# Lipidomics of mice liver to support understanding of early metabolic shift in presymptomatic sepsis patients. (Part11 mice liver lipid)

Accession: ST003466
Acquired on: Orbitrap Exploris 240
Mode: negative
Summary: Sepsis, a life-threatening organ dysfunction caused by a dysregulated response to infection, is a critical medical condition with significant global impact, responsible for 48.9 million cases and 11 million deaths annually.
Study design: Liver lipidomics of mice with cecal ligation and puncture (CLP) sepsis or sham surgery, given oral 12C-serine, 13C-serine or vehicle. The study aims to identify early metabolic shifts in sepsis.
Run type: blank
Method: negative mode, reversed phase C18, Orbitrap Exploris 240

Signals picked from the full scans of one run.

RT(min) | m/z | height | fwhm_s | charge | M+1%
17.48 | 656.813 | 4.9e4 | 15 | - | -
17.48 | 478.922 | 4.2e4 | 109 | - | -
17.48 | 792.789 | 3.7e4 | 11 | - | -
17.48 | 227.496 | 3.1e4 | 3 | - | -
17.48 | 583.118 | 2.9e4 | 12 | - | -
17.48 | 298.156 | 2.7e4 | 9 | - | -
17.48 | 697.816 | 2.7e4 | 6 | - | -
17.49 | 575.863 | 4.0e4 | 11 | - | -
17.49 | 271.921 | 3.6e4 | 36 | - | -
17.50 | 449.855 | 4.4e4 | 5 | - | -
17.50 | 924.752 | 3.7e4 | 3 | - | -
17.50 | 307.922 | 2.8e4 | 29 | - | -
17.51 | 757.836 | 2.9e4 | 20 | - | -
17.51 | 324.869 | 2.4e4 | 14 | - | -
17.52 | 784.830 | 4.2e4 | 30 | - | -
17.52 | 205.840 | 3.8e4 | 28 | - | -
17.52 | 317.892 | 2.7e4 | 6 | - | -
17.52 | 239.949 | 2.6e4 | 5 | - | -
17.53 | 209.079 | 3.9e4 | 12 | - | -
17.53 | 876.821 | 3.7e4 | 7 | - | -
17.53 | 856.765 | 3.0e4 | 3 | - | -
17.54 | 427.861 | 3.3e4 | 6 | - | -
17.54 | 218.934 | 3.2e4 | 18 | - | -
17.54 | 422.230 | 3.1e4 | 16 | - | -
17.54 | 543.224 | 2.9e4 | 11 | - | -
17.54 | 520.872 | 2.7e4 | 18 | - | -
17.55 | 360.857 | 3.5e4 | 20 | - | -
17.55 | 760.837 | 2.6e4 | 7 | - | -
17.55 | 452.883 | 2.6e4 | 13 | - | -
17.57 | 512.166 | 3.1e4 | 22 | - | -
17.58 | 447.918 | 3.8e4 | 9 | - | -
17.58 | 228.964 | 3.1e4 | 30 | - | -
17.58 | 928.835 | 2.8e4 | 9 | - | -
17.58 | 611.862 | 2.5e4 | 3 | - | -
17.59 | 802.817 | 3.7e4 | 14 | - | -
17.59 | 793.802 | 3.2e4 | 24 | - | -
17.59 | 359.875 | 3.0e4 | 31 | - | -
17.59 | 334.898 | 2.8e4 | 7 | - | -
17.59 | 328.904 | 2.5e4 | 7 | - | -
17.60 | 233.155 | 2.6e4 | 16 | - | -
